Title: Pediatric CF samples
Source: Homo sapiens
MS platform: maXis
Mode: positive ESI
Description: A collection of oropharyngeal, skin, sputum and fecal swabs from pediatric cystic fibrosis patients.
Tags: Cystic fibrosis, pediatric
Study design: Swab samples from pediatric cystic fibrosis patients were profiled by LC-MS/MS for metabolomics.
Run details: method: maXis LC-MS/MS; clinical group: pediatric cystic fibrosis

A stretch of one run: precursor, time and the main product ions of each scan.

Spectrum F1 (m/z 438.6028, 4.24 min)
80.048,0.10;
89.055,0.23;
102.064,0.15;
124.077,0.14;
133.082,1.00;
134.084,0.08;
163.033,0.08;
166.084,0.09;
177.110,0.37;
180.984,0.07;
221.135,0.10;
224.074,0.13;
283.174,0.25;
325.168,0.09;
343.175,0.15;
349.182,0.13;
371.232,0.08;
436.230,0.15

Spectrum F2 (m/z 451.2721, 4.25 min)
89.056,0.31;
90.057,0.09;
102.064,0.18;
111.070,0.12;
124.076,0.15;
133.082,1.00;
144.072,0.26;
166.088,0.22;
175.089,0.09;
177.108,0.66;
209.077,0.11;
221.133,0.17;
259.096,0.10;
283.174,0.19;
355.098,0.20;
356.263,0.09;
437.232,0.13;
449.214,0.21

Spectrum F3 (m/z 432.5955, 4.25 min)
89.059,0.22;
102.066,0.45;
133.081,1.00;
134.025,0.28;
173.109,0.22;
181.084,0.23;
209.069,0.40;
217.078,0.28;
233.074,0.66;
242.116,0.23;
289.070,0.22;
291.111,0.21;
297.119,0.27;
319.148,0.21;
333.241,0.34;
381.228,0.31;
413.265,0.36;
414.267,0.25

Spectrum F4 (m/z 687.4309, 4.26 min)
89.055,0.20;
133.083,0.93;
134.083,0.09;
166.087,0.11;
175.092,0.11;
177.109,1.00;
199.121,0.15;
210.111,0.15;
221.136,0.36;
232.126,0.13;
243.149,0.13;
265.162,0.12;
283.173,0.18;
309.189,0.09;
353.214,0.11;
371.227,0.10;
678.913,0.10;
687.427,0.18

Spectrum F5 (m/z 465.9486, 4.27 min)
89.055,0.36;
90.060,0.07;
131.065,0.09;
133.081,1.00;
134.085,0.11;
144.074,0.12;
166.089,0.18;
174.069,0.08;
175.083,0.11;
177.109,0.66;
178.113,0.15;
188.100,0.10;
210.117,0.07;
221.135,0.18;
283.171,0.31;
343.163,0.07;
344.170,0.13;
375.196,0.12

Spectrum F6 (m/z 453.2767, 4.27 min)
89.055,0.39;
133.083,1.00;
144.074,0.09;
166.084,0.14;
177.109,0.81;
209.068,0.11;
221.138,0.12;
239.149,0.12;
253.136,0.09;
255.054,0.09;
281.088,0.09;
283.171,0.13;
329.166,0.09;
355.251,0.10;
393.212,0.09;
451.175,0.09;
451.260,0.34;
453.279,0.36

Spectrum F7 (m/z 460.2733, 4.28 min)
89.055,0.42;
131.068,0.14;
132.069,0.14;
133.082,1.00;
134.085,0.14;
138.076,0.13;
166.084,0.16;
177.110,0.71;
181.044,0.13;
199.095,0.13;
221.138,0.19;
233.078,0.21;
233.121,0.20;
249.145,0.28;
277.139,0.13;
283.173,0.22;
327.199,0.20;
399.071,0.12

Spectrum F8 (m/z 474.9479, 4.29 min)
89.056,0.44;
133.080,1.00;
133.104,0.10;
134.081,0.23;
146.096,0.11;
166.080,0.12;
177.109,0.47;
179.120,0.11;
210.104,0.13;
232.118,0.15;
233.073,0.10;
262.110,0.15;
265.164,0.11;
267.148,0.15;
283.173,0.22;
365.152,0.10;
394.207,0.14;
437.249,0.10

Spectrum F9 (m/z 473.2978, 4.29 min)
80.049,0.15;
87.040,0.15;
89.057,0.28;
133.082,1.00;
177.108,0.90;
178.110,0.17;
188.103,0.16;
232.126,0.11;
233.073,0.21;
239.139,0.12;
247.078,0.10;
261.104,0.31;
262.117,0.13;
265.139,0.18;
283.174,0.28;
309.117,0.12;
355.122,0.12;
437.217,0.11

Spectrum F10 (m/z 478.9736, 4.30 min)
89.055,0.24;
113.054,0.10;
131.064,0.08;
133.083,1.00;
163.072,0.07;
166.084,0.09;
175.096,0.08;
177.109,0.95;
188.102,0.10;
210.105,0.09;
221.136,0.22;
239.146,0.08;
243.145,0.07;
283.174,0.28;
337.110,0.08;
353.246,0.13;
393.210,0.09;
477.261,0.13

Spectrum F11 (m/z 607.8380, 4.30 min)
89.055,0.08;
117.091,0.08;
133.082,0.48;
145.045,1.00;
166.089,0.21;
177.109,0.45;
188.099,0.14;
190.115,0.08;
221.135,0.22;
232.124,0.13;
233.100,0.20;
283.175,0.17;
337.104,0.27;
360.170,0.08;
365.138,0.11;
366.137,0.17;
483.235,0.09;
607.836,0.24

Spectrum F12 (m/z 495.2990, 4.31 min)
89.056,0.39;
90.058,0.11;
102.063,0.16;
117.087,0.10;
133.082,1.00;
144.074,0.11;
166.088,0.12;
175.091,0.16;
177.109,0.81;
221.135,0.39;
232.123,0.10;
239.145,0.14;
265.162,0.12;
283.173,0.25;
337.107,0.12;
474.357,0.20;
475.364,0.10;
493.264,0.09

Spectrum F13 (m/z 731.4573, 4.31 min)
117.086,0.11;
133.082,1.00;
144.075,0.09;
166.088,0.12;
175.094,0.14;
177.109,0.59;
199.121,0.16;
210.116,0.11;
221.137,0.37;
265.162,0.14;
283.169,0.14;
298.168,0.11;
309.184,0.12;
327.200,0.13;
353.217,0.11;
722.949,0.10;
725.914,0.11;
731.464,0.28

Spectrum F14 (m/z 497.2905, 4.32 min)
80.049,0.09;
87.040,0.07;
89.055,0.34;
133.083,1.00;
144.073,0.13;
166.094,0.09;
175.091,0.08;
177.107,0.41;
221.136,0.27;
239.150,0.08;
265.162,0.08;
283.174,0.26;
289.103,0.08;
295.148,0.07;
337.101,0.08;
391.192,0.07;
481.252,0.06;
482.268,0.06

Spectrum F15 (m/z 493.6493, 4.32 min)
80.047,0.11;
87.038,0.12;
89.054,0.29;
102.063,0.27;
131.069,0.10;
133.082,1.00;
166.083,0.14;
177.109,0.39;
188.096,0.09;
221.139,0.29;
223.160,0.09;
233.049,0.10;
239.148,0.21;
283.175,0.20;
337.111,0.14;
474.356,0.45;
475.361,0.35;
491.266,0.17

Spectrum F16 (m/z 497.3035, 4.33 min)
89.054,0.34;
102.062,0.15;
133.083,1.00;
134.086,0.14;
144.074,0.13;
177.109,0.41;
184.067,0.10;
195.122,0.13;
199.121,0.10;
221.133,0.27;
239.146,0.11;
265.159,0.12;
305.153,0.14;
323.240,0.11;
327.202,0.13;
337.103,0.11;
437.242,0.11;
495.295,0.18

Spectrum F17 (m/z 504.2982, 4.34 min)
87.039,0.09;
89.055,0.12;
102.064,0.14;
133.082,1.00;
135.093,0.10;
137.092,0.11;
177.107,0.63;
199.114,0.09;
232.116,0.11;
233.086,0.15;
249.122,0.09;
283.173,0.18;
287.148,0.10;
305.161,0.11;
313.028,0.09;
333.126,0.15;
349.198,0.11;
400.114,0.09

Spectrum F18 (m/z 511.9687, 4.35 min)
87.039,0.09;
89.055,0.14;
133.082,1.00;
144.070,0.07;
149.058,0.09;
166.089,0.08;
177.110,0.37;
178.111,0.15;
221.134,0.09;
261.100,0.09;
283.171,0.11;
317.084,0.12;
355.098,0.18;
356.100,0.08;
509.198,0.23;
509.317,0.12;
510.202,0.18;
510.256,0.07

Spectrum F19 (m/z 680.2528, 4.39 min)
243.100,0.02;
277.140,0.01;
335.177,0.04;
336.180,0.02;
337.103,0.43;
337.197,0.02;
338.105,0.12;
363.179,0.02;
365.134,1.00;
365.184,0.03;
366.135,0.23;
366.194,0.02;
367.136,0.04;
367.205,0.02;
501.172,0.01;
633.224,0.02

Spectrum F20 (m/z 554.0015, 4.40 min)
89.054,0.24;
131.066,0.12;
133.081,1.00;
166.086,0.13;
175.102,0.10;
177.108,0.37;
199.123,0.10;
221.133,0.26;
265.168,0.09;
283.172,0.18;
327.201,0.20;
337.103,0.09;
365.132,0.13;
551.245,0.11;
551.281,0.10;
552.230,0.09;
552.277,0.12;
552.320,0.09

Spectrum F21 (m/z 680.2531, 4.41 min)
123.038,0.01;
181.045,0.01;
243.092,0.02;
335.181,0.02;
337.101,0.43;
338.105,0.12;
339.110,0.03;
365.134,1.00;
366.136,0.24;
367.139,0.03;
501.176,0.03;
502.185,0.02;
633.221,0.03

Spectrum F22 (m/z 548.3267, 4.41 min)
89.056,0.03;
133.083,0.07;
134.085,0.01;
163.066,0.01;
177.107,0.06;
178.108,0.01;
233.076,0.15;
317.113,0.02;
337.103,1.00;
338.106,0.30;
339.111,0.02;
365.138,0.02;
371.223,0.01;
378.157,0.02;
400.136,0.02;
525.282,0.01

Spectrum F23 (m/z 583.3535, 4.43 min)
80.050,0.10;
86.092,0.12;
89.055,0.23;
124.077,0.12;
133.082,0.92;
144.073,0.16;
166.095,0.11;
177.109,1.00;
199.121,0.13;
210.114,0.19;
221.135,0.26;
239.145,0.13;
265.169,0.09;
267.153,0.14;
283.171,0.50;
337.102,0.38;
338.104,0.17;
581.372,0.22

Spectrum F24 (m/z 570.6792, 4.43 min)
89.056,0.42;
133.083,1.00;
177.109,0.64;
184.068,0.19;
188.092,0.19;
211.129,0.13;
221.133,0.33;
239.145,0.27;
254.140,0.18;
265.161,0.19;
283.168,0.28;
337.103,0.19;
359.148,0.19;
365.132,0.20;
377.145,0.22;
419.220,0.14;
525.302,0.14;
568.315,0.18

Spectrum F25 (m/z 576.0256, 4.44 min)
89.055,0.04;
133.083,0.11;
134.086,0.04;
149.126,0.03;
166.093,0.03;
177.109,0.10;
221.130,0.04;
233.079,0.07;
239.144,0.05;
261.110,0.09;
265.136,0.03;
283.167,0.04;
337.103,0.38;
365.133,1.00;
366.137,0.18;
366.186,0.03;
377.134,0.03;
573.005,0.03

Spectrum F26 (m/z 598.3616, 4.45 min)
89.057,0.29;
131.066,0.15;
133.081,0.82;
134.086,0.11;
144.073,0.27;
166.085,0.12;
177.109,0.72;
184.070,1.00;
188.099,0.16;
210.113,0.15;
221.137,0.42;
243.119,0.11;
265.162,0.14;
283.176,0.17;
307.165,0.11;
337.103,0.30;
349.184,0.14;
596.352,0.12

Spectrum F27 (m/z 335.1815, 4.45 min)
105.030,0.44;
106.035,0.12;
109.097,0.08;
110.099,0.06;
126.086,0.06;
127.091,0.08;
149.057,0.57;
150.064,0.15;
177.121,0.06;
179.002,0.08;
198.026,0.06;
199.082,0.07;
227.981,0.06;
238.923,0.07;
260.110,0.07;
299.120,0.08;
333.249,0.07;
335.179,1.00

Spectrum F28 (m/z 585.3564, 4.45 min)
89.053,0.16;
133.081,1.00;
144.071,0.18;
177.110,0.98;
221.133,0.14;
265.160,0.13;
267.155,0.20;
283.168,0.20;
284.180,0.12;
337.117,0.20;
343.163,0.24;
375.196,0.14;
377.141,0.29;
437.229,0.15;
438.243,0.12;
467.246,0.26;
527.298,0.11;
583.369,0.23

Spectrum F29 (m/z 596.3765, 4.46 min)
89.053,0.06;
133.081,0.25;
177.109,0.16;
184.070,0.22;
221.137,0.06;
283.170,0.07;
337.108,0.05;
343.164,0.26;
344.166,0.38;
345.169,0.40;
346.170,0.07;
467.233,0.06;
468.237,0.10;
469.253,0.10;
470.258,0.05;
592.317,0.15;
593.325,1.00;
594.328,0.34

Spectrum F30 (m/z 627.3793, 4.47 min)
89.055,0.27;
131.064,0.24;
133.082,1.00;
144.075,0.17;
166.088,0.13;
175.093,0.12;
177.109,0.96;
188.099,0.15;
221.136,0.16;
232.125,0.11;
239.144,0.12;
265.162,0.12;
283.177,0.16;
309.189,0.12;
327.197,0.11;
331.166,0.14;
337.103,0.20;
349.183,0.10

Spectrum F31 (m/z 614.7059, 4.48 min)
89.054,0.28;
117.087,0.11;
131.068,0.15;
133.082,1.00;
166.088,0.17;
177.108,0.77;
178.114,0.11;
179.107,0.09;
221.138,0.13;
254.144,0.16;
265.163,0.09;
283.170,0.45;
337.110,0.11;
365.142,0.11;
489.213,0.10;
491.231,0.11;
611.333,0.12;
612.338,0.10

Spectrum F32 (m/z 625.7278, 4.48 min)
89.055,0.32;
131.068,0.14;
133.082,1.00;
134.085,0.20;
139.071,0.09;
155.092,0.10;
165.079,0.10;
175.090,0.14;
177.108,0.78;
188.100,0.12;
221.138,0.27;
239.150,0.14;
265.165,0.13;
309.188,0.13;
311.147,0.11;
327.198,0.15;
337.103,0.31;
338.105,0.11

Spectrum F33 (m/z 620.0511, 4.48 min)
89.054,0.25;
133.081,1.00;
157.083,0.16;
177.111,0.89;
195.118,0.16;
199.116,0.18;
219.120,0.17;
239.147,0.15;
265.161,0.19;
283.176,0.24;
307.151,0.17;
308.151,0.16;
308.187,0.20;
337.102,0.86;
338.102,0.24;
365.143,0.26;
617.244,0.22;
617.304,0.16

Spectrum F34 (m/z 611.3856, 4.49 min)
89.054,0.20;
131.065,0.20;
133.083,0.87;
177.108,1.00;
221.135,0.29;
239.147,0.21;
265.161,0.23;
267.150,0.31;
283.175,0.35;
295.148,0.29;
299.104,0.24;
303.159,0.18;
337.099,0.30;
338.104,0.23;
365.139,0.28;
397.211,0.30;
490.228,0.23;
609.320,0.34

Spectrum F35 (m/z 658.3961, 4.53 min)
133.082,1.00;
166.085,0.13;
175.094,0.13;
177.108,0.75;
181.047,0.77;
219.121,0.13;
221.134,0.15;
232.124,0.14;
249.104,0.73;
250.108,0.19;
283.171,0.28;
319.145,0.12;
338.104,0.12;
343.102,0.27;
345.142,0.19;
355.256,0.16;
430.328,0.14;
656.368,0.14

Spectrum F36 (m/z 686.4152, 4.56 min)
89.056,0.25;
117.084,0.10;
131.065,0.12;
131.080,0.13;
133.082,1.00;
166.087,0.33;
175.104,0.11;
177.109,0.60;
178.113,0.12;
210.115,0.18;
219.131,0.10;
221.135,0.50;
232.124,0.13;
265.147,0.10;
283.174,0.23;
360.067,0.10;
445.234,0.16;
475.213,0.15

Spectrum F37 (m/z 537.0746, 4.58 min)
89.054,0.18;
102.064,0.20;
133.082,1.00;
134.087,0.11;
148.059,0.13;
175.095,0.14;
177.109,0.80;
221.135,0.18;
239.146,0.15;
283.173,0.20;
307.159,0.12;
325.193,0.11;
337.101,0.29;
337.251,0.27;
484.305,0.30;
485.311,0.15;
535.288,0.29;
535.331,0.13

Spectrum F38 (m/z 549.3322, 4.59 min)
87.040,0.04;
89.056,0.04;
133.082,0.21;
159.099,0.02;
166.088,0.05;
177.109,0.17;
179.103,0.02;
221.135,0.07;
233.074,0.07;
234.077,0.03;
283.171,0.04;
337.102,1.00;
338.108,0.20;
339.107,0.06;
393.209,0.03;
546.348,0.04;
547.329,0.02;
547.362,0.03

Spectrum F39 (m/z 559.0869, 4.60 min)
87.037,0.07;
89.054,0.28;
102.062,0.13;
117.088,0.09;
131.063,0.13;
133.082,0.80;
134.084,0.10;
146.091,0.14;
155.093,0.07;
177.109,1.00;
188.100,0.06;
221.135,0.24;
265.157,0.06;
283.175,0.27;
337.103,0.13;
481.256,0.07;
557.273,0.07;
557.394,0.10

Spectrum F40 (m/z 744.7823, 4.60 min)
89.055,0.37;
131.065,0.10;
133.081,1.00;
134.087,0.13;
146.090,0.12;
177.106,0.55;
178.119,0.12;
199.128,0.10;
221.135,0.12;
232.123,0.13;
235.788,0.12;
283.172,0.36;
321.178,0.14;
327.190,0.12;
337.109,0.15;
365.133,0.11;
433.211,0.21;
475.257,0.10

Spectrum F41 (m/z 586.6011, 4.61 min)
89.055,0.24;
102.063,0.11;
133.082,1.00;
144.073,0.09;
146.089,0.09;
168.103,0.09;
175.090,0.15;
177.109,0.55;
188.097,0.11;
199.122,0.08;
221.133,0.18;
232.125,0.10;
239.144,0.10;
254.146,0.07;
265.161,0.07;
283.174,0.13;
349.182,0.09;
393.212,0.08

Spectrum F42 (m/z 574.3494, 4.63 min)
89.055,0.10;
124.074,0.06;
133.081,0.48;
134.085,0.05;
143.102,0.06;
155.099,0.05;
159.099,0.06;
177.110,0.38;
221.136,0.15;
239.143,0.07;
261.108,0.10;
283.177,0.05;
337.102,0.39;
338.101,0.12;
349.198,0.09;
365.135,1.00;
366.134,0.27;
481.260,0.07

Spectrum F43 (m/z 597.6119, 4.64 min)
87.039,0.08;
89.055,0.25;
133.083,1.00;
155.096,0.09;
166.086,0.08;
175.092,0.09;
177.109,0.70;
178.111,0.09;
221.134,0.23;
239.143,0.08;
265.160,0.09;
283.170,0.24;
331.150,0.06;
337.101,0.14;
365.136,0.13;
366.139,0.06;
481.264,0.06;
595.346,0.10

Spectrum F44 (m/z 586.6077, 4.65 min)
80.050,0.07;
89.055,0.14;
117.086,0.07;
133.082,0.72;
134.081,0.07;
163.073,0.07;
177.109,0.36;
188.101,0.10;
221.138,0.09;
251.164,0.08;
283.172,0.19;
331.165,0.10;
393.184,0.07;
429.261,1.00;
430.258,0.12;
431.266,0.06;
449.850,0.06;
463.209,0.07

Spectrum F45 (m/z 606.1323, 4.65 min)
89.055,0.26;
102.063,0.10;
131.066,0.16;
133.082,1.00;
134.085,0.15;
144.073,0.16;
166.085,0.11;
175.090,0.10;
177.109,0.76;
178.113,0.08;
195.116,0.09;
210.112,0.17;
221.138,0.25;
265.161,0.15;
283.171,0.20;
337.102,0.29;
365.134,0.53;
525.296,0.08

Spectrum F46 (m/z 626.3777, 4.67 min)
89.056,0.19;
133.082,1.00;
155.096,0.21;
177.109,0.74;
209.079,0.12;
221.133,0.32;
283.171,0.19;
309.169,0.11;
313.156,0.16;
327.198,0.09;
337.106,0.12;
353.243,0.14;
371.255,0.12;
389.268,0.25;
407.278,0.14;
417.238,0.09;
426.253,0.54;
426.753,0.27

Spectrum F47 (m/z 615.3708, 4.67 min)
87.039,0.34;
89.055,0.29;
133.081,1.00;
175.089,0.15;
177.109,0.83;
199.120,0.19;
201.109,0.13;
221.134,0.35;
239.146,0.22;
243.147,0.22;
249.181,0.16;
283.168,0.37;
307.182,0.13;
309.187,0.17;
313.162,0.11;
337.102,0.17;
389.275,0.11;
429.256,0.41

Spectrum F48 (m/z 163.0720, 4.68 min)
77.034,0.23;
77.062,0.11;
100.985,0.08;
105.028,1.00;
106.038,0.07;
106.081,0.11;
123.077,0.08;
135.048,0.09;
143.038,0.10

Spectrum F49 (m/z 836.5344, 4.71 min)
123.074,0.09;
151.076,0.10;
157.084,0.11;
362.190,0.11;
425.219,0.11;
427.190,0.21;
427.252,0.16;
428.285,0.10;
429.186,0.21;
429.264,1.00;
430.265,0.40;
431.233,0.10;
446.161,0.08;
476.581,0.09;
548.329,0.10;
757.190,0.10;
833.309,0.14;
834.305,0.10

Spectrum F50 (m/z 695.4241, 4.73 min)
89.054,0.15;
102.062,0.13;
117.088,0.15;
124.076,0.11;
131.069,0.10;
133.081,1.00;
166.084,0.15;
177.109,0.78;
178.112,0.08;
199.121,0.13;
210.110,0.11;
221.136,0.24;
232.126,0.08;
239.148,0.10;
254.140,0.09;
265.161,0.20;
283.173,0.17;
353.216,0.13

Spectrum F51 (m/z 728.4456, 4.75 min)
87.038,0.12;
89.053,0.12;
102.063,0.14;
117.086,0.10;
124.078,0.09;
131.066,0.16;
133.082,1.00;
166.089,0.09;
177.109,0.87;
188.102,0.09;
199.122,0.14;
221.137,0.41;
232.121,0.15;
239.145,0.10;
265.161,0.11;
276.154,0.09;
283.172,0.21;
309.192,0.11

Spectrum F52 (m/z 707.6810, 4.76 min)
89.055,0.17;
117.087,0.14;
120.077,0.07;
133.081,0.68;
134.085,0.08;
144.074,0.17;
175.091,0.10;
177.108,0.54;
195.128,0.08;
221.134,0.17;
249.117,0.07;
283.175,0.15;
353.217,0.10;
365.135,1.00;
366.137,0.40;
367.150,0.08;
471.198,0.07;
704.408,0.07

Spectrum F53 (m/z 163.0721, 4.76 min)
77.035,0.31;
77.065,0.03;
77.081,0.04;
78.037,0.09;
91.050,0.06;
95.047,0.07;
105.029,1.00;
106.033,0.11;
107.036,0.03;
115.047,0.04

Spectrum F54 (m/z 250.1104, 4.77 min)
93.064,0.14;
101.020,0.10;
105.029,0.75;
134.042,0.18;
135.048,0.15;
136.049,0.17;
145.008,0.10;
163.019,0.23;
163.072,0.14;
165.020,0.15;
181.031,0.15;
182.047,1.00;
199.044,0.95;
200.042,0.23;
201.043,0.16;
221.064,0.43;
239.074,0.69;
240.073,0.14

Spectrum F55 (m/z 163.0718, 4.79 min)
77.034,0.33;
81.033,0.07;
95.050,0.05;
95.066,0.05;
105.029,1.00;
106.032,0.21;
123.089,0.04;
134.105,0.05

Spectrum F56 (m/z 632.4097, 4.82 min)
133.081,0.15;
177.111,0.06;
337.251,0.05;
355.261,1.00;
356.263,0.27;
357.267,0.05;
373.272,0.45;
374.275,0.10;
419.259,0.05;
426.252,0.11;
427.258,0.08;
427.758,0.05;
428.264,0.04;
463.233,0.04;
465.254,0.04;
481.247,0.04;
483.261,0.05;
632.413,0.08

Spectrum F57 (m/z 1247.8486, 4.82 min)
355.263,0.06;
373.271,0.10;
426.320,0.05;
429.259,0.16;
431.275,0.64;
432.279,0.14;
449.284,0.18;
450.288,0.06;
631.904,0.08;
632.410,0.22;
632.914,0.18;
633.412,0.09;
817.572,0.06;
837.549,0.09;
839.561,1.00;
840.564,0.54;
841.569,0.14;
855.524,0.06

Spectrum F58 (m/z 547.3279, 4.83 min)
89.054,0.26;
133.081,0.86;
177.110,0.53;
221.134,0.11;
239.144,0.12;
261.105,0.16;
283.173,0.11;
316.168,0.17;
325.175,0.22;
325.672,0.14;
337.102,0.68;
338.106,0.16;
342.175,0.24;
342.679,0.20;
343.179,0.11;
355.261,1.00;
356.266,0.32;
447.239,0.11

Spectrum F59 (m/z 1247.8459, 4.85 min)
373.274,0.08;
429.256,0.14;
430.263,0.06;
431.274,0.42;
432.275,0.09;
433.280,0.05;
449.281,0.14;
450.289,0.05;
631.404,0.08;
632.407,0.08;
632.910,0.07;
818.581,0.08;
837.530,0.09;
838.544,0.06;
839.483,0.05;
839.559,1.00;
840.565,0.39;
841.568,0.07

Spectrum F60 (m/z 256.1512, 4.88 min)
77.034,0.07;
78.035,0.02;
105.029,1.00;
106.034,0.15;
115.002,0.02;
123.038,0.02;
130.059,0.02;
130.987,0.02;
142.071,0.02;
147.977,0.03;
160.987,0.08;
163.070,0.06;
179.000,0.04;
189.037,0.02;
197.006,0.15;
202.012,0.05;
215.019,0.21;
233.031,0.03

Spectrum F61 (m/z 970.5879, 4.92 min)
89.054,0.27;
133.064,0.14;
133.082,1.00;
134.087,0.13;
161.115,0.28;
175.092,0.18;
177.108,0.68;
188.101,0.15;
199.122,0.13;
221.134,0.23;
243.147,0.24;
254.141,0.12;
265.165,0.13;
283.173,0.16;
343.973,0.12;
344.890,0.12;
353.220,0.13;
441.263,0.13

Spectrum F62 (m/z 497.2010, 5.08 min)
149.094,0.05;
175.103,0.08;
186.108,0.04;
225.161,0.06;
259.092,1.00;
260.094,0.07;
261.107,0.43;
262.114,0.05;
317.133,0.04;
337.097,0.07;
337.254,0.10;
338.253,0.06;
365.131,0.08;
377.156,0.10;
437.175,0.10;
440.315,0.07;
441.312,0.06;
497.202,0.10

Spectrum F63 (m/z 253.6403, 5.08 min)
77.027,0.11;
79.050,0.10;
81.059,0.08;
97.060,0.09;
105.029,1.00;
105.057,0.07;
108.094,0.07;
115.071,0.15;
133.064,0.09;
149.051,0.08;
151.042,0.07;
163.075,0.22;
207.109,0.11;
215.055,0.11;
217.027,0.10;
223.063,0.09;
235.083,0.10;
237.092,0.08

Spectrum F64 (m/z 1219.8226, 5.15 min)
335.240,0.02;
353.245,0.23;
354.248,0.06;
371.256,0.10;
372.263,0.03;
389.267,0.48;
390.271,0.12;
407.277,0.72;
408.280,0.15;
409.285,0.05;
795.544,0.07;
796.545,0.03;
797.536,0.02;
811.526,0.02;
813.551,1.00;
814.555,0.46;
815.556,0.09;
816.558,0.02

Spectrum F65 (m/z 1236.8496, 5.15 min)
353.247,0.05;
389.266,0.09;
407.277,0.46;
408.282,0.12;
422.286,0.08;
423.292,0.03;
424.304,1.00;
425.307,0.26;
426.309,0.04;
429.261,0.10;
629.383,0.04;
813.550,0.40;
814.553,0.17;
815.561,0.04;
830.577,0.38;
831.579,0.20;
832.577,0.08;
835.536,0.17

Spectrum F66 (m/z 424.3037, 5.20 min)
157.098,0.27;
171.113,0.22;
183.112,0.26;
197.129,0.39;
199.146,0.26;
209.129,0.36;
227.140,0.28;
243.135,0.52;
245.150,0.40;
253.155,0.22;
271.168,0.29;
307.240,0.43;
335.232,0.72;
351.228,0.42;
353.243,1.00;
354.253,0.36;
369.241,0.46;
371.254,0.30

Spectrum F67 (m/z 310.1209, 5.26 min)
93.068,0.18;
97.097,0.11;
100.014,0.16;
107.083,0.10;
109.064,0.10;
116.012,1.00;
118.023,0.12;
119.029,0.12;
142.072,0.12;
149.137,0.09;
163.105,0.09;
166.953,0.85;
167.955,0.12;
184.000,0.09;
184.967,0.09;
186.014,0.10;
187.110,0.09;
215.020,0.12

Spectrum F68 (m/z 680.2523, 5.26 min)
102.063,0.02;
131.069,0.01;
133.060,0.01;
133.082,0.05;
175.092,0.02;
177.109,0.03;
243.099,0.02;
261.105,0.01;
335.177,0.02;
337.103,0.54;
338.105,0.14;
339.108,0.01;
351.215,0.03;
365.135,1.00;
365.190,0.03;
366.138,0.21;
367.140,0.04;
445.231,0.02

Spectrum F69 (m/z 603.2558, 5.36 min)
93.064,0.03;
105.034,0.04;
125.093,0.04;
129.064,0.04;
177.114,0.04;
229.166,0.03;
245.143,0.05;
261.106,0.23;
291.190,0.05;
337.107,0.08;
346.672,0.03;
351.180,0.03;
365.134,1.00;
365.341,0.03;
366.137,0.27;
367.151,0.06;
545.337,0.03;
569.307,0.03

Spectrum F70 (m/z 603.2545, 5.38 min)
93.065,0.04;
133.082,0.05;
149.023,0.05;
177.110,0.08;
212.107,0.04;
213.111,0.06;
219.026,0.04;
221.148,0.06;
261.111,0.20;
262.105,0.06;
283.177,0.04;
337.099,0.13;
340.153,0.04;
365.133,1.00;
366.140,0.18;
409.068,0.05;
434.726,0.04;
601.364,0.06

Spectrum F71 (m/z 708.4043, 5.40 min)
117.086,0.05;
133.082,0.06;
149.090,0.05;
177.106,0.06;
184.071,0.04;
226.171,0.04;
285.138,0.04;
337.101,0.04;
365.134,1.00;
366.135,0.20;
367.134,0.06;
395.235,0.05;
449.173,0.04;
466.202,0.06;
704.397,0.06;
705.401,0.07;
706.414,0.06;
708.406,0.66

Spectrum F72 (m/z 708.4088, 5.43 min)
133.078,0.06;
266.241,0.08;
293.142,0.06;
310.173,0.07;
311.178,0.06;
321.156,0.06;
355.262,0.19;
365.134,1.00;
365.188,0.06;
366.138,0.25;
371.272,0.06;
395.236,0.11;
455.240,0.06;
456.227,0.07;
466.204,0.13;
705.389,0.13;
706.410,0.07;
708.402,0.83

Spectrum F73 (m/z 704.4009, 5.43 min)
146.057,0.17;
163.072,0.18;
181.081,0.12;
222.181,0.28;
310.175,0.37;
311.181,0.13;
336.152,0.32;
355.259,0.26;
356.266,0.11;
365.136,0.94;
366.139,0.16;
371.256,0.19;
455.228,0.22;
456.226,0.15;
465.262,0.12;
466.199,0.12;
702.378,0.14;
704.397,1.00

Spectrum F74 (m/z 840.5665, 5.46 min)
355.259,0.07;
356.263,0.05;
357.266,0.02;
373.272,0.06;
374.276,0.05;
375.277,0.03;
427.321,0.01;
428.326,0.01;
429.258,0.09;
430.261,0.03;
431.274,1.00;
432.279,0.28;
433.283,0.04;
449.285,0.10;
450.287,0.03;
632.914,0.01;
840.561,0.04
